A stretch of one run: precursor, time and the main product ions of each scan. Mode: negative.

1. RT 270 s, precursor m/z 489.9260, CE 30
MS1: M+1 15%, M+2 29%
strong (>30%): 61.9873 112.9946 164.1130 210.1605 342.3790

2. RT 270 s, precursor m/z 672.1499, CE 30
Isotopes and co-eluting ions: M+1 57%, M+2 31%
strong (>30%): 61.9873 84.0515 91.8915 261.8602 298.0533 357.9117 552.6127 600.8525

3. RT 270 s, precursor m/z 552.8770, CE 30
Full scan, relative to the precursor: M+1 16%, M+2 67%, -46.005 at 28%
strong (>30%): 66.9709 82.0547 112.0444 254.3217 286.1910 308.1415 451.0730 503.9487 508.5271 515.2145

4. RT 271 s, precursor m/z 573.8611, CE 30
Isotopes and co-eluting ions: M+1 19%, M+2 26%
strong (>30%): 61.9872 72.0193 111.9189 163.1218 200.8044 272.1494 374.0037

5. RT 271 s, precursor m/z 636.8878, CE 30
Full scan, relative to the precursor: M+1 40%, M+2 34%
strong (>30%): 50.9441 101.0016 115.9195 121.1249 130.9323 162.1138 194.2337 271.0703 281.2901 299.3321 314.1939 318.1747 390.6678

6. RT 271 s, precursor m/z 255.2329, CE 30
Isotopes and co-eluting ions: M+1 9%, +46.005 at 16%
strong (>30%): 255.2329
medium (5-30%): 61.9317 63.8838 73.0647 104.1405 157.0887 162.0987 210.2045

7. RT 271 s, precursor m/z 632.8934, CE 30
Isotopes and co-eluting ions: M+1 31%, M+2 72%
strong (>30%): 100.9325 115.9196 158.9744
medium (5-30%): 153.1391 163.0815 218.9568 284.0439 462.0749 558.2001

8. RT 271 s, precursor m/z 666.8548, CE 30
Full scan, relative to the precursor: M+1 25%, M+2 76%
strong (>30%): 100.9326 115.9197 158.9748 213.0080
medium (5-30%): 59.0430 97.9683 172.8373 228.8379 320.1040 450.1206 463.4684 465.3881 647.8474

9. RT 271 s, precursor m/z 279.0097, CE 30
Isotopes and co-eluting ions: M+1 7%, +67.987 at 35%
strong (>30%): 128.0092
medium (5-30%): 58.9525 59.8929 61.0549 111.1416 148.1138 215.1155 232.9243

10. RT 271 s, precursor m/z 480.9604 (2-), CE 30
strong (>30%): 214.4829 302.6035
medium (5-30%): 67.9243 71.5653 75.4524 77.7585 79.0061 90.4523 102.3523 103.7853 107.6173 149.4832 150.2841 161.7597 212.9968 388.3439 479.1930 579.2375

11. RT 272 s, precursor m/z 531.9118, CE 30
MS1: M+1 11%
strong (>30%): 61.9872 213.9679
medium (5-30%): 84.0100 97.0222 106.9843 148.9775 241.2917 512.4293

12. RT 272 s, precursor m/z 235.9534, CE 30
strong (>30%): 61.9873
medium (5-30%): 145.9303 167.1904

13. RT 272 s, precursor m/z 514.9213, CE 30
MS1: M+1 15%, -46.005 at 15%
strong (>30%): 82.9205 106.1057 175.9021 264.2078 266.7166 304.1242

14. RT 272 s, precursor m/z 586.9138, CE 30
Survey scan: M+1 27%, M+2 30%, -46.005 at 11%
strong (>30%): 210.2318 210.2525 264.8965 266.3208
medium (5-30%): 88.0290 158.9748 210.2128 428.0947

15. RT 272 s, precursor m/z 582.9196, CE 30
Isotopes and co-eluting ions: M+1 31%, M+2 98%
strong (>30%): 60.9983 68.0956 115.9196 158.9742 166.0334 277.8896 338.4031

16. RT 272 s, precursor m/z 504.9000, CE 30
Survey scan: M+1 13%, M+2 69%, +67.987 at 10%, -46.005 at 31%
strong (>30%): 136.1366 164.0621 167.9282 205.0373 304.9017 426.2047

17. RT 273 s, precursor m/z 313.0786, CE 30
strong (>30%): 91.0210 214.1523
medium (5-30%): 175.1834 177.1211

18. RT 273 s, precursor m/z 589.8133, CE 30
strong (>30%): 61.9873 239.0637 250.1499 362.2721 386.4409 407.1607 410.7528
medium (5-30%): 52.9728 53.9493 164.1754 207.0679 289.0585 428.1201

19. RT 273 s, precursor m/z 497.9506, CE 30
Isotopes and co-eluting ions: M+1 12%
strong (>30%): 61.9872 124.1593 162.1018 311.2266 313.9424
medium (5-30%): 125.8533 242.1980 278.8770 283.8328

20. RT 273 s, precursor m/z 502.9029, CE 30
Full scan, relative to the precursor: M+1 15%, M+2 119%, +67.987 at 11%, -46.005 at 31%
strong (>30%): 210.8215
medium (5-30%): 61.9870 177.0685 184.9852 201.2294 247.2929 255.0991 256.1120 300.7970 357.0403 363.2008

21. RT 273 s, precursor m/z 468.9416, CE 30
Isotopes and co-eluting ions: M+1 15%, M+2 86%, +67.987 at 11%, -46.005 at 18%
strong (>30%): 100.9984 127.0215 167.1185 248.9443

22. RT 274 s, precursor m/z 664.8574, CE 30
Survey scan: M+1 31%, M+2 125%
strong (>30%): 100.9325 115.9198 158.9749
medium (5-30%): 105.0157 138.8755 302.8866 315.2811 322.8752 329.6660 460.0326 495.9572 588.5844 632.6371

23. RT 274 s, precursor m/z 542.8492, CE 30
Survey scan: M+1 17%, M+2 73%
strong (>30%): 54.8682 214.3185 214.3308 302.6053
medium (5-30%): 55.9939 71.4631 75.6308 99.6055 117.0542 286.5630 325.2047

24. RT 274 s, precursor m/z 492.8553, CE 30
strong (>30%): 180.1459 234.2531 311.2284 361.6985 393.0017

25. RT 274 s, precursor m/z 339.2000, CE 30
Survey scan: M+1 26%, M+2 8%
strong (>30%): 210.7944 339.2000
medium (5-30%): 319.9195
weak (<5%): 114.0991 242.0943

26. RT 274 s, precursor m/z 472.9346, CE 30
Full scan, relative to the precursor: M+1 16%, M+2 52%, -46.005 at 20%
strong (>30%): 54.0652 61.9778 83.0935 108.0490 112.1242 182.9382 197.1637 211.7906 359.7988

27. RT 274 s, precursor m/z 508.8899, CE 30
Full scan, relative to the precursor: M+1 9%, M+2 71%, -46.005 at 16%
strong (>30%): 67.8839 117.9312 160.0096 179.1896 370.9856 499.1442

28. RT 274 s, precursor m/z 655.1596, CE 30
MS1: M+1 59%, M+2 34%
strong (>30%): 91.0209 100.9326 112.9770 115.9196 158.9746 165.0401
medium (5-30%): 81.1069 99.9581 100.9482 104.9016 176.9479 181.8940

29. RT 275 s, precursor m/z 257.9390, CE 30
strong (>30%): 257.9390
medium (5-30%): 128.0088
weak (<5%): 54.0487 88.0261 166.2029 195.8405 216.1141

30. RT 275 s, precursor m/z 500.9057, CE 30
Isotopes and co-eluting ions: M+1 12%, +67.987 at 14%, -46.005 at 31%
strong (>30%): 61.9873 214.4821 302.5961
medium (5-30%): 59.8483 70.4437 76.7802 97.6884 156.7141 177.6331 202.4136 210.5963 235.4677 496.0149

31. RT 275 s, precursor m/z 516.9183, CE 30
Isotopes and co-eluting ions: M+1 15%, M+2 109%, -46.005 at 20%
strong (>30%): 210.2218
medium (5-30%): 61.9860 62.9135 67.9119 74.0224 76.0213 85.8752 93.0333 169.7896 201.1118 226.0262 282.7419 428.8152 459.5025 498.4683

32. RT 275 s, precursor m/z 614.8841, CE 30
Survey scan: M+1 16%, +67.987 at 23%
strong (>30%): 210.2187
medium (5-30%): 54.0157 94.9649 100.9325 115.9196 118.1558 141.8158 196.1720 210.2066 257.7189 359.3851

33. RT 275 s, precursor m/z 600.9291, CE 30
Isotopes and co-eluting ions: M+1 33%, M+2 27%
strong (>30%): 74.0356 110.9030 191.0771 220.0549 248.7988 288.1473 335.0204

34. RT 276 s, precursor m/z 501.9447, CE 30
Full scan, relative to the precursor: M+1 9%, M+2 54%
strong (>30%): 61.9872 210.6332
medium (5-30%): 60.2686 70.8798 74.1307 74.5978 82.7619 90.2982 106.2671 134.0047 210.6226 302.5945

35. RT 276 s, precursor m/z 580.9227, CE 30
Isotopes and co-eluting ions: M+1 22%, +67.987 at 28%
strong (>30%): 50.9438 66.9318 67.0184 78.0369 115.9199 120.0583 180.0695 182.9121 350.6885

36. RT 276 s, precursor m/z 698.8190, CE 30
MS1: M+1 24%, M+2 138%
strong (>30%): 63.0772 100.9327 112.8774 115.9201 126.1680 158.9747 221.1112 348.3545 371.0240 579.9409 655.2085

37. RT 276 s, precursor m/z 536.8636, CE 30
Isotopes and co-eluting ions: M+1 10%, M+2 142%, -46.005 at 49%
strong (>30%): 52.9380 55.9681 60.0244 61.9872 64.0734 78.0552 88.0175 129.0959 130.0696 396.3175 519.4512

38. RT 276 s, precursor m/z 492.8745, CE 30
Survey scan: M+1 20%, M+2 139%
strong (>30%): 51.9592 111.8405 162.0710 163.0984 223.9554 241.1174 409.0855

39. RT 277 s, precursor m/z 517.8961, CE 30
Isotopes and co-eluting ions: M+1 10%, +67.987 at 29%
strong (>30%): 61.9872
medium (5-30%): 174.0339 182.9637 217.1447 391.0431 441.3175 483.7129

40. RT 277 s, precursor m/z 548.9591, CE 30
strong (>30%): 72.0503 75.8908 166.8384 244.1289 297.1328 472.4963 525.3466 539.0015

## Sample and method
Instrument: Thermo Q Exactive HF-X Orbitrap
Method: reversed phase C30, polarity switching
Run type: pooled QC
Run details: sec fraction: QC Pool; material: Blood (plasma); chromatography: Reversed phase; Thermo Accucore C30 (150 x 2.1 mm, 2.6 µm)
Study: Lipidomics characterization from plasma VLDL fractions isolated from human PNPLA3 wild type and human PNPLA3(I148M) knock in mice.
